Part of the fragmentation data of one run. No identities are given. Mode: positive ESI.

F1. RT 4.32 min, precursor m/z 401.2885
TALL, 50-100%: 401.2881 | SHORT, 0-15%: 81.0658 97.0627 125.0556 135.1070 149.0567 151.0342 169.0478 191.1069 203.0686 203.1353 216.1546 229.0584 243.0251 244.1261 245.0591 271.0705 289.0757 317.2427 334.1816 345.1434 346.1429 355.1451 379.1484 381.2145 388.1887 399.2341 399.3121

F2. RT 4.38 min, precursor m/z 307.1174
TALL, 50-100%: 291.1943 | MEDIUM, 15-50%: 153.0868 165.0883 263.2029 305.1627 | SHORT, 0-15%: 89.0536 107.0808 125.0943 147.1179 149.0567 151.0836 155.1050 166.0931 175.1093 179.1055 190.0907 191.1419 193.0820 196.1259 245.1875 264.2066 273.1866 281.9284 283.0258 285.1427 291.2410 292.2080 305.2156

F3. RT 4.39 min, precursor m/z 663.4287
TALL, 50-100%: 345.1807 | MEDIUM, 15-50%: 346.1824 663.4267 | SHORT, 0-15%: 323.2044 337.1065 338.1080 339.1739 347.1861 660.3930 661.3937

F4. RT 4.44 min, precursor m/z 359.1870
TALL, 50-100%: 148.9855 357.2608 | MEDIUM, 15-50%: 359.1883 | SHORT, 0-15%: 81.0661 117.0630 123.1143 127.0336 137.0946 151.0844 157.0806 169.0366 173.1285 195.1365 197.1891 199.1086 199.1511 200.1175 205.1202 234.1619 247.1709 261.1421 266.2331 279.2311 325.2027 339.2160 339.2661 341.2750 342.2410

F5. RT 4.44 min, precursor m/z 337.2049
TALL, 50-100%: 211.2037 | MEDIUM, 15-50%: 89.0549 95.0793 123.1131 133.0871 335.2837 | SHORT, 0-15%: 81.0417 85.0955 99.1096 111.1114 113.0948 123.0770 125.0897 125.1270 127.1490 134.0956 149.1276 177.1309 187.1468 195.1215 196.1254 212.2125 239.1636 294.2507 317.2067 321.2457 335.1388 335.2355

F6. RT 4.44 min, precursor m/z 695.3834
TALL, 50-100%: 359.1858 | MEDIUM, 15-50%: 148.9853 360.1899 | SHORT, 0-15%: 133.0831 137.0562 149.9904 150.9818 166.9959 168.1054 277.2149 361.1843 379.1226 399.2508 491.3567 642.3696 677.4028 693.4582

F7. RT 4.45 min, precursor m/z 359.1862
TALL, 50-100%: 148.9850 | MEDIUM, 15-50%: 357.2595 | SHORT, 0-15%: 121.0932 123.1140 125.0998 135.1118 143.0811 149.1323 149.9917 150.9792 167.0007 185.0322 189.1618 195.1064 202.2232 213.1264 231.1441 232.0732 243.1155 245.2264 268.2859 277.0425 280.2269 287.2367 299.2719 339.2829 357.2056 359.1832

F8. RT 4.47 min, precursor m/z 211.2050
TALL, 50-100%: 149.0565 | MEDIUM, 15-50%: 150.0609 | SHORT, 0-15%: 81.0630 95.0778 96.0780 99.0403 105.0288 107.0789 109.0408 123.0430 123.1111 137.1259 154.0918 167.1430 169.1021 178.0902 193.1206 209.0337

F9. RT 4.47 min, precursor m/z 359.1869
TALL, 50-100%: 163.0726 | MEDIUM, 15-50%: 148.9851 357.2641 | SHORT, 0-15%: 84.0839 95.0784 105.0301 113.0513 119.0823 129.0544 149.0577 149.1231 149.9893 150.0618 151.0950 164.0753 166.9976 167.0265 167.1086 172.1171 208.1256 215.0186 215.1575 299.1581 305.2197 336.6879 343.1516 357.2199 359.1884

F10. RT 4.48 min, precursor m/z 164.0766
TALL, 50-100%: 105.0294 | MEDIUM, 15-50%: 164.0763 | SHORT, 0-15%: 106.0330

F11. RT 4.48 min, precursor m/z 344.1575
TALL, 50-100%: 163.0731 | SHORT, 0-15%: 105.0292 164.0765

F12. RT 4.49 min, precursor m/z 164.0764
TALL, 50-100%: 105.0293 | MEDIUM, 15-50%: 164.0760 | SHORT, 0-15%: 106.0331

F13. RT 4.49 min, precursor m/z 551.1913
TALL, 50-100%: 149.0571 | MEDIUM, 15-50%: 193.0838 | SHORT, 0-15%: 105.0287 150.0614 194.0863 341.1011 385.1309 548.3830

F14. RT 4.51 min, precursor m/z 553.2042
TALL, 50-100%: 149.0566 553.2043 | MEDIUM, 15-50%: 193.0809 | SHORT, 0-15%: 89.0552 105.0290 121.0606 131.0654 133.0848 146.0892 150.0601 163.0717 165.0905 168.1068 177.1102 188.0980 194.0876 205.0849 221.1375 251.0675 254.1422 311.2013 333.0951 431.1683 451.2323 550.3218 550.6431 551.3163 551.5674

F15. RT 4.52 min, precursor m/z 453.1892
TALL, 50-100%: 453.1882 | SHORT, 0-15%: 95.0194 117.0764 125.1326 137.0877 145.1203 157.0835 163.1286 171.1080 173.0779 185.1577 273.1823 287.1528 303.1815 317.1957 318.1988 319.2220 337.2319 351.2411 393.1619 411.1834 417.3040 417.3304 434.2948 435.2965 437.3457 450.7607 451.3038

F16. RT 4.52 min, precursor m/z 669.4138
TALL, 50-100%: 669.4072 | MEDIUM, 15-50%: 133.0826 | SHORT, 0-15%: 85.0965 89.0547 144.0792 146.0890 155.0960 166.0891 175.0934 177.1097 188.1009 199.1250 210.1144 211.2037 221.1367 247.2051 254.1409 287.1652 291.2301 333.2186 335.2622 393.1626 407.2079 451.2300 666.7133 667.0652 667.4023 667.7300

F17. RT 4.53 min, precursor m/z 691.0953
TALL, 50-100%: 89.0555 133.0820 177.1096 | MEDIUM, 15-50%: 85.0970 87.0405 117.0872 124.0760 131.0666 144.0748 146.0926 155.0961 165.0879 166.0897 184.0708 188.1004 199.1247 221.1371 243.1484 247.2062 291.2318 311.2027 333.2086 359.1877 407.2026 451.2267 688.7214 689.0617 689.4197

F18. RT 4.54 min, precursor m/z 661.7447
TALL, 50-100%: 133.0833 177.1114 365.1350 | MEDIUM, 15-50%: 85.0956 87.0399 89.0554 121.0621 124.0781 199.1227 221.1384 366.1418 | SHORT, 0-15%: 146.0900 155.0980 165.0887 166.0880 168.1049 175.0956 188.1019 190.1188 232.1313 243.1517 247.2059 254.1402 265.1648 291.2291 311.2043 451.2275 659.3705

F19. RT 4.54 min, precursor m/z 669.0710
TALL, 50-100%: 89.0543 133.0836 177.1091 667.0734 667.4041 | MEDIUM, 15-50%: 85.0960 87.0396 134.0861 144.0729 146.0922 155.0978 163.0747 166.0849 188.1023 199.1219 210.1162 221.1373 232.1290 243.1520 247.2062 254.1426 291.2330 309.1828 333.2178 407.2081 451.2298 661.7328 666.7191

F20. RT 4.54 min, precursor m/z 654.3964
TALL, 50-100%: 89.0554 133.0822 177.1099 652.3890 652.7292 | MEDIUM, 15-50%: 80.0483 85.0978 87.0380 121.0613 124.0771 144.0757 146.0901 155.0978 165.0907 166.0876 188.1023 199.1216 210.1177 221.1374 232.1268 243.1476 276.1542 289.1927 291.2314 365.1385 451.2299 495.2551 652.0455

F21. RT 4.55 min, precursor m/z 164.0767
TALL, 50-100%: 105.0293 | MEDIUM, 15-50%: 164.0763 | SHORT, 0-15%: 106.0330

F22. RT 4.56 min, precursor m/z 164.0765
TALL, 50-100%: 105.0294 | MEDIUM, 15-50%: 164.0765 | SHORT, 0-15%: 106.0326

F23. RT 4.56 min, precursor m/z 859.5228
TALL, 50-100%: 859.5135 | SHORT, 0-15%: 87.0395 89.0546 117.0875 124.0781 131.0677 133.0820 155.0963 165.0887 166.0891 175.0959 177.1105 199.1243 221.1366 232.1292 243.1507 247.2051 265.1648 273.2208 291.2318 309.1899 335.2574 826.5058 827.0063 827.5135 856.5057 857.0286 857.5358

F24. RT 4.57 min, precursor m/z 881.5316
TALL, 50-100%: 881.5258 | SHORT, 0-15%: 89.0557 124.0774 131.0682 133.0819 144.0739 155.0968 166.0878 168.1056 175.0931 177.1097 188.1023 221.1379 232.1298 247.2058 265.1656 291.2320 292.2323 309.1893 335.2590 407.2018 848.5247 849.0229 849.5197 870.5400 878.5179 879.0465 879.5475

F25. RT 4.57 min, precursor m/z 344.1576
TALL, 50-100%: 163.0733 | MEDIUM, 15-50%: 105.0292 | SHORT, 0-15%: 164.0765

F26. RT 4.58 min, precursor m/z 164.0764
TALL, 50-100%: 105.0294 | MEDIUM, 15-50%: 164.0767 | SHORT, 0-15%: 106.0329

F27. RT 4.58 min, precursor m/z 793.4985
TALL, 50-100%: 89.0552 133.0827 177.1105 221.1379 790.9894 | MEDIUM, 15-50%: 87.0387 124.0771 155.0963 175.0941 199.1245 243.1513 247.2053 265.1628 291.2305 309.1910 335.2585 790.4624 791.4943 791.9950 | SHORT, 0-15%: 102.0628 117.0882 121.0622 131.0670 146.0917 147.0788 165.0883 168.1039 178.1146

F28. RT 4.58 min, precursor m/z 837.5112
TALL, 50-100%: 837.5001 | SHORT, 0-15%: 87.0395 89.0546 124.0775 131.0668 133.0826 146.0914 155.0966 175.0935 177.1104 188.1033 199.1231 219.1238 221.1368 243.1511 247.2052 265.1652 273.2220 291.2314 311.2009 335.2572 353.2176 804.4950 804.9985 805.4991 834.4905 835.0112 835.5234

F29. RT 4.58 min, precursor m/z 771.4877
TALL, 50-100%: 89.0546 133.0827 177.1102 | MEDIUM, 15-50%: 87.0389 155.0964 175.0940 199.1250 221.1373 243.1508 247.2046 265.1640 291.2314 768.4526 768.9753 769.4727 | SHORT, 0-15%: 85.0967 121.0607 124.0771 127.1444 131.0668 146.0906 165.0879 178.1154 287.1777 292.2364 309.1904 335.2589 769.9825

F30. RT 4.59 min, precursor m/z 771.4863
TALL, 50-100%: 89.0547 133.0829 177.1107 221.1381 291.2318 768.9648 | MEDIUM, 15-50%: 87.0390 124.0769 131.0669 155.0956 165.0892 175.0953 199.1247 243.1520 247.2057 265.1641 335.2591 768.4554 769.4769 769.9806 | SHORT, 0-15%: 85.0962 121.0609 146.0919 168.1052 209.1163 273.2186 287.1777 309.1922

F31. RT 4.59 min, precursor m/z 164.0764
TALL, 50-100%: 105.0294 | MEDIUM, 15-50%: 164.0764 | SHORT, 0-15%: 106.0328

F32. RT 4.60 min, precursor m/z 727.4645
TALL, 50-100%: 133.0834 177.1107 | MEDIUM, 15-50%: 89.0548 155.0965 165.0878 199.1233 221.1369 243.1507 247.2063 265.1649 291.2311 724.4295 724.9365 | SHORT, 0-15%: 85.0962 87.0390 117.0869 121.0619 124.0773 127.1443 131.0672 146.0921 175.0947 209.1150 287.1772 292.2359 309.1909 335.2576 725.4514

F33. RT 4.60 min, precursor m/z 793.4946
TALL, 50-100%: 89.0549 133.0829 177.1105 291.2325 790.9781 791.4936 | MEDIUM, 15-50%: 87.0395 124.0774 155.0977 175.0951 199.1235 221.1371 243.1492 247.2052 265.1636 335.2579 790.4653 | SHORT, 0-15%: 117.0877 131.0673 146.0928 165.0893 166.0899 168.1048 219.1214 292.2355 309.1906 760.4769 760.9743

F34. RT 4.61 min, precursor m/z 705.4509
TALL, 50-100%: 365.1363 | MEDIUM, 15-50%: 366.1396 | SHORT, 0-15%: 89.0549 133.0830 155.0967 177.1103 199.1243 221.1378 243.1507 247.2050 265.1646 291.2317 702.4122 702.9283

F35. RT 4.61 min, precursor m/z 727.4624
TALL, 50-100%: 89.0546 133.0828 177.1103 221.1379 | MEDIUM, 15-50%: 87.0392 124.0774 155.0967 165.0886 175.0948 199.1245 243.1508 247.2057 265.1655 291.2327 724.4263 724.9401 725.4514 | SHORT, 0-15%: 117.0867 121.0619 131.0666 146.0909 168.1053 209.1163 287.1787 292.2342 309.1913 335.2598 725.9542

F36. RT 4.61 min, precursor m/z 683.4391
TALL, 50-100%: 89.0548 133.0829 177.1110 221.1374 | MEDIUM, 15-50%: 87.0387 124.0775 155.0972 165.0885 199.1243 243.1507 247.2050 265.1637 291.2327 680.4020 680.9096 | SHORT, 0-15%: 85.0957 102.0640 121.0608 127.1448 131.0678 134.0864 146.0916 175.0948 209.1162 292.2362 309.1921 335.2579 681.4194

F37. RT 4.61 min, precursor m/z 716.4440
TALL, 50-100%: 89.0545 133.0826 177.1108 291.2317 716.4433 | MEDIUM, 15-50%: 87.0387 144.0741 165.0884 166.0883 188.1024 210.1160 221.1373 232.1287 247.2033 254.1421 276.1570 289.1888 298.1692 311.2027 333.2141 333.7195 335.2590 355.2302 407.2039 451.2287 495.2561 713.4138 | SHORT, 0-15%: 121.0611

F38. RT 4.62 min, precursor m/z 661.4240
TALL, 50-100%: 133.0827 177.1105 221.1379 | MEDIUM, 15-50%: 87.0390 89.0548 121.0610 124.0772 155.0969 165.0889 199.1238 243.1508 247.2054 265.1647 291.2320 658.3864 658.9073 659.4174 | SHORT, 0-15%: 85.0967 127.1447 131.0676 146.0916 168.1044 175.0950 209.1166 292.2346 309.1896 335.2581 659.9154

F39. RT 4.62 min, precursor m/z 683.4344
TALL, 50-100%: 89.0551 133.0831 177.1103 221.1379 | MEDIUM, 15-50%: 87.0393 121.0611 155.0968 165.0889 199.1237 243.1511 247.2050 265.1639 291.2312 680.3974 680.9147 681.4269 | SHORT, 0-15%: 85.0961 124.0773 131.0674 146.0912 175.0943 209.1170 273.2197 287.1773 292.2357 309.1903 335.2574 681.9311

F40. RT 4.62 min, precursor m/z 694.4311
TALL, 50-100%: 133.0825 | MEDIUM, 15-50%: 89.0543 144.0739 166.0888 177.1102 188.1014 210.1147 221.1372 232.1287 247.2063 254.1417 276.1537 289.1893 291.2307 311.2004 333.2162 407.2022 451.2324 495.2563 691.3958 694.4299 | SHORT, 0-15%: 117.0869 127.1439 131.0667 298.1696 355.2296 631.3619 691.9017

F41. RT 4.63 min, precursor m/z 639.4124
TALL, 50-100%: 89.0545 133.0827 177.1103 | MEDIUM, 15-50%: 121.0612 124.0777 155.0970 165.0889 199.1237 221.1379 243.1508 247.2047 265.1647 291.2320 636.3735 636.8811 637.3945 | SHORT, 0-15%: 85.0963 87.0388 102.0634 117.0868 127.1452 131.0664 146.0908 147.0786 168.1050 175.0940 209.1154 292.2340

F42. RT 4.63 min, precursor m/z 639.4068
TALL, 50-100%: 89.0547 133.0827 177.1105 221.1372 | MEDIUM, 15-50%: 87.0386 155.0966 165.0891 199.1238 243.1511 247.2047 265.1645 291.2314 636.3729 636.8968 637.4001 | SHORT, 0-15%: 85.0958 102.0632 121.0609 124.0774 127.1447 131.0667 146.0912 175.0944 209.1175 292.2357 335.2581 576.3443 637.9052

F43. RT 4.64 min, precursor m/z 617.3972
TALL, 50-100%: 89.0548 133.0825 177.1104 221.1373 | MEDIUM, 15-50%: 121.0619 124.0769 155.0966 165.0891 199.1240 243.1510 247.2056 265.1635 291.2314 614.3602 614.8649 615.3886 | SHORT, 0-15%: 85.0961 87.0388 102.0632 127.1444 131.0663 134.0867 146.0916 168.1043 175.0945 209.1158 292.2374 335.2582

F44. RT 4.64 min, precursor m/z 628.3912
TALL, 50-100%: 89.0548 133.0822 166.0880 177.1093 188.1017 210.1149 247.2052 291.2321 | MEDIUM, 15-50%: 85.0961 127.1439 144.0741 165.0896 221.1374 232.1281 254.1433 276.1571 289.1893 311.2010 333.2150 355.2298 407.2043 451.2302 495.2567 565.3228 565.8223 625.3574 625.8577 628.3933

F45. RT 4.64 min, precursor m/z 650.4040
TALL, 50-100%: 89.0547 133.0823 177.1102 188.1016 291.2325 | MEDIUM, 15-50%: 85.0956 87.0390 144.0741 165.0887 166.0889 210.1153 221.1374 232.1282 247.2051 254.1417 276.1558 311.2019 311.7032 333.2159 355.2258 407.2050 451.2298 495.2572 587.3339 587.8333 647.3703 647.8760 650.4048

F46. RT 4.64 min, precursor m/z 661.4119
TALL, 50-100%: 89.0546 133.0829 177.1107 | MEDIUM, 15-50%: 87.0390 121.0612 124.0775 131.0671 155.0974 165.0880 199.1242 221.1373 243.1500 247.2053 265.1649 291.2316 658.3900 658.9049 659.4193 | SHORT, 0-15%: 80.0491 117.0862 134.0870 146.0900 166.0890 175.0935 309.1886 335.2559 628.3901 650.4045

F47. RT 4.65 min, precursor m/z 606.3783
TALL, 50-100%: 89.0548 133.0829 166.0885 177.1098 188.1015 232.1298 | MEDIUM, 15-50%: 85.0962 127.1457 144.0740 165.0898 210.1152 221.1357 247.2065 254.1422 276.1560 289.1885 291.2313 311.2030 311.7022 333.2169 355.2288 407.2043 451.2311 495.2565 543.3064 543.8110 603.3459 606.3773

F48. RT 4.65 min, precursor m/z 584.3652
TALL, 50-100%: 89.0544 133.0831 166.0883 177.1104 210.1147 291.2318 | MEDIUM, 15-50%: 85.0956 121.0609 144.0747 165.0886 188.1015 221.1369 232.1286 247.2048 254.1427 276.1563 289.1885 292.2339 311.2016 311.7058 333.2130 407.2020 451.2293 495.2575 521.2954 521.7964 581.3298 584.3625

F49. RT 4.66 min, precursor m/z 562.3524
TALL, 50-100%: 89.0550 133.0833 166.0883 177.1097 188.1013 210.1154 | MEDIUM, 15-50%: 85.0955 121.0607 127.1460 144.0734 165.0880 221.1378 232.1284 247.2060 254.1431 276.1552 289.1897 291.2326 311.2015 333.2162 407.2044 451.2302 495.2585 499.2809 499.7837 562.3513 | SHORT, 0-15%: 209.1150 289.6920

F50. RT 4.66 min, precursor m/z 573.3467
TALL, 50-100%: 573.3431 | SHORT, 0-15%: 85.0959 87.0403 89.0550 102.0635 121.0611 124.0764 131.0667 133.0825 146.0919 147.0785 155.0971 165.0885 166.0876 168.1058 177.1100 199.1253 209.1166 221.1372 243.1517 247.2051 265.1647 291.2321 309.1911 562.3527 570.3340 570.8486 571.3499

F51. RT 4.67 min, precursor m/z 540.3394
TALL, 50-100%: 89.0548 133.0825 166.0870 177.1103 188.1015 291.2322 407.2037 | MEDIUM, 15-50%: 85.0965 121.0610 127.1446 144.0745 165.0887 199.1237 209.1163 210.1173 221.1361 232.1287 247.2056 254.1414 289.1882 311.2025 333.2139 451.2279 477.2725 495.2547 537.3052 | SHORT, 0-15%: 163.0744 477.7701

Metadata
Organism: Homo sapiens
MS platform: maXis
Material: skin
Clinical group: healthy
Data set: DrugMetabolism
MassIVE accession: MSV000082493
